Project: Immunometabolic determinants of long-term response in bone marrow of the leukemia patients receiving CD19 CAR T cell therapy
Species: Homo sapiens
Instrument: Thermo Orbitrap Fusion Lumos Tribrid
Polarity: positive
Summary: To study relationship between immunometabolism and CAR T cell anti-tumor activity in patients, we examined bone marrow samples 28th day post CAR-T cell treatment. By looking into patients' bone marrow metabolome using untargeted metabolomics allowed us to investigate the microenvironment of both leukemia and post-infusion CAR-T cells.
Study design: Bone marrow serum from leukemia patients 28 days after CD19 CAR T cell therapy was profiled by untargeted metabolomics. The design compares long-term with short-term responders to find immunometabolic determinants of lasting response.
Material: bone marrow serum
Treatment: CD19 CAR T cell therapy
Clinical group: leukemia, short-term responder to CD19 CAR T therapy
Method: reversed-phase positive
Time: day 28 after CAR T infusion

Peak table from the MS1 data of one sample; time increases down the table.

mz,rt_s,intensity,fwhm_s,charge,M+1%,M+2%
147.9705,810,1.5e6,15,-,-,-
159.9691,810,1.5e6,19,-,-,-
131.9742,810,1.4e6,25,-,-,-
184.9610,810,8.4e5,53,-,-,-
180.9899,810,6.6e5,16,-,-,-
172.9771,811,4.5e6,43,-,-,-
111.9684,811,2.4e6,7,-,-,-
287.8891,811,1.4e6,12,-,-,-
304.8918,811,1.2e6,15,-,-,-
276.8967,811,1.1e6,16,-,-,-
127.9668,811,7.3e5,47,-,-,-
111.5191,811,1.9e6,10,-,-,-
100.5099,812,3.7e6,16,-,-,-
149.9561,812,1.2e6,19,-,-,-
299.9129,812,1.1e6,16,-,-,-
111.9844,813,2.9e6,11,-,-,-
303.8840,813,1.8e6,24,-,-,-
115.9640,814,2.3e6,5,-,-,-
114.9670,814,8.3e5,19,-,-,-
139.9822,815,1.2e6,6,-,-,-
114.9715,815,1.0e6,16,-,-,-
110.5217,815,6.2e5,6,-,-,-
126.9719,816,2.5e6,4,-,-,-
167.9818,816,7.2e5,47,-,-,-
158.0029,817,2.8e6,45,-,-,-
146.9613,817,6.9e5,42,-,-,-
173.9887,819,5.6e5,49,-,-,-
115.9640,819,2.0e6,3,-,-,-
130.0079,819,1.1e6,5,-,-,-
241.8840,820,4.7e6,21,-,-,-
111.9683,820,1.6e6,5,-,-,-
254.9155,820,7.2e5,21,1,14,-
143.0396,820,1.4e6,38,-,-,-
280.9155,823,7.8e5,19,-,-,-
116.9618,824,8.6e5,3,-,-,-
112.0185,825,1.1e6,2,-,-,-
130.0079,825,9.8e5,6,-,-,-
114.9714,826,1.3e6,9,-,-,-
172.9564,827,1.7e6,4,-,-,-
286.8817,829,1.6e6,13,1,12,-
284.9108,829,1.0e6,18,-,-,-
256.8917,829,9.3e5,14,-,-,-
259.8945,829,8.2e5,21,-,-,-
354.8407,829,7.7e5,13,1,33,56
429.7342,829,7.5e5,12,1,31,-
225.9117,829,7.1e5,16,-,-,-
285.9091,829,6.6e5,20,-,-,-
249.9133,829,6.2e5,17,-,-,-
242.8843,829,6.1e5,20,-,-,-
353.8330,830,2.3e6,6,-,-,-
253.9078,830,1.2e6,14,1,14,-
114.9714,830,1.2e6,4,-,-,-
111.9683,830,1.0e6,3,-,-,-
331.8851,830,6.9e5,19,1,22,-
266.9381,830,8.8e5,17,-,-,-
370.8352,831,5.6e5,20,-,-,-
148.9770,832,8.3e5,22,-,-,-
204.9668,832,6.8e5,51,-,-,-
130.0079,833,9.8e5,4,-,-,-
403.8092,833,6.0e5,17,1,20,-
114.9714,834,1.4e6,2,-,-,-
140.9820,834,5.9e5,10,-,-,-
176.9720,834,2.1e6,62,-,-,-
200.9721,834,1.6e6,90,-,-,-
111.9683,834,1.1e6,3,-,-,-
159.9617,834,8.2e5,66,-,-,-
126.9554,834,6.3e5,55,-,-,-
199.9879,835,3.2e6,54,1,7,-
130.0079,835,1.1e6,3,-,-,-
126.1365,835,7.2e5,43,-,-,-
114.9714,836,1.5e6,4,-,-,-
125.9862,838,1.5e6,4,-,-,-
130.9664,839,4.9e6,62,1,3,-
171.9930,839,3.3e6,56,-,-,-
111.9844,839,2.8e6,21,-,-,-
148.9770,839,1.1e6,40,-,-,-
275.8888,839,6.6e5,54,-,-,-
164.9940,839,1.5e6,70,-,-,-
143.0395,839,1.3e6,5,-,-,-
130.0079,839,1.1e6,8,-,-,-
111.9683,839,9.5e5,8,-,-,-
208.9438,839,5.8e5,57,-,-,-
156.9661,840,2.6e6,68,1,5,20
236.9388,840,2.0e6,90,-,-,-
125.9862,840,1.6e6,4,-,-,-
138.9860,840,8.8e5,10,-,-,-
116.9619,842,6.7e5,6,-,-,-
138.9860,843,9.2e5,3,-,-,-
126.1365,843,6.8e5,10,-,-,-
154.9903,844,4.5e6,2,-,-,-
111.9844,844,2.2e6,6,-,-,-
162.0019,845,6.1e5,21,-,-,-
158.0029,847,2.8e6,28,-,-,-
163.9979,847,5.7e5,46,1,11,-
143.0395,848,1.3e6,10,-,-,-
111.0202,848,1.3e6,5,-,-,-
192.9899,848,5.8e5,67,-,-,-
125.9862,848,1.6e6,8,-,-,-
130.0079,849,1.1e6,6,-,-,-
115.9640,849,1.0e6,14,-,-,-
161.0028,849,6.4e5,65,-,-,-
189.9969,851,7.1e5,60,-,-,-
111.9844,851,1.8e6,8,-,-,-
153.9979,851,1.5e6,66,-,-,-
110.0200,851,6.4e5,12,-,-,-
162.0019,851,5.8e5,9,-,-,-
120.0236,851,5.6e5,53,-,-,-
125.9862,852,1.4e6,3,-,-,-
145.0352,853,1.3e6,42,-,-,-
111.0202,853,1.0e6,5,-,-,-
139.9875,853,1.3e6,12,-,-,-
114.9714,853,1.3e6,14,-,-,-
188.9978,854,8.1e5,65,-,-,-
140.9820,855,1.2e6,22,-,-,-
111.9683,855,6.9e5,4,-,-,-
100.5104,855,6.6e5,5,-,-,-
125.9862,857,1.5e6,9,-,-,-
271.8731,858,6.9e5,60,1,11,-
111.0202,859,9.4e5,16,-,-,-
162.0019,860,5.7e5,36,-,-,-
115.9640,861,8.4e5,29,-,-,-
140.9820,862,1.4e6,6,-,-,-
143.0395,862,1.2e6,37,-,-,-
130.0079,862,1.1e6,4,-,-,-
126.1364,863,7.3e5,9,-,-,-
217.1048,863,6.7e5,81,-,-,-
130.0079,864,1.0e6,2,-,-,-
125.9862,865,1.5e6,3,-,-,-
139.9874,865,1.1e6,6,1,7,-
138.9860,866,1.8e6,24,-,-,-
114.9714,868,1.2e6,7,-,-,-
140.9820,868,1.5e6,6,-,-,-
126.1364,871,6.9e5,5,-,-,-
128.9509,871,4.2e6,3,-,-,-
137.9871,872,3.7e6,23,-,-,-
149.9665,872,1.2e6,63,-,-,-
126.9719,872,7.9e5,3,-,-,-
139.9873,873,1.1e6,12,-,-,-
126.1364,873,6.9e5,5,-,-,-
158.0029,875,2.7e6,23,-,-,-
126.9719,876,7.2e5,5,-,-,-
181.9928,876,6.2e5,66,-,-,-
125.9862,879,1.6e6,7,-,-,-
126.9719,879,7.6e5,4,-,-,-
126.1364,880,7.3e5,11,1,6,-
120.0236,882,5.9e5,26,-,-,-
140.9820,883,1.7e6,17,-,-,-
130.0079,883,1.1e6,14,-,-,-
125.9862,885,1.6e6,3,-,-,-
148.9770,885,6.6e5,14,-,-,-
167.9771,887,4.0e6,62,-,-,-
125.9862,888,1.6e6,7,-,-,-
217.9596,889,1.0e6,37,-,-,-
235.1807,890,2.6e6,74,1,17,-
141.9784,892,2.5e6,42,-,-,-
138.9860,892,2.3e6,26,-,-,-
130.0079,893,1.1e6,2,-,-,-
116.9661,893,9.9e5,22,-,-,-
195.1227,894,1.8e6,66,-,-,-
126.1364,894,1.0e6,9,-,-,-
239.1491,894,6.4e5,61,1,12,-
124.0869,899,1.4e6,4,-,-,-
153.1274,899,1.1e6,5,-,-,-
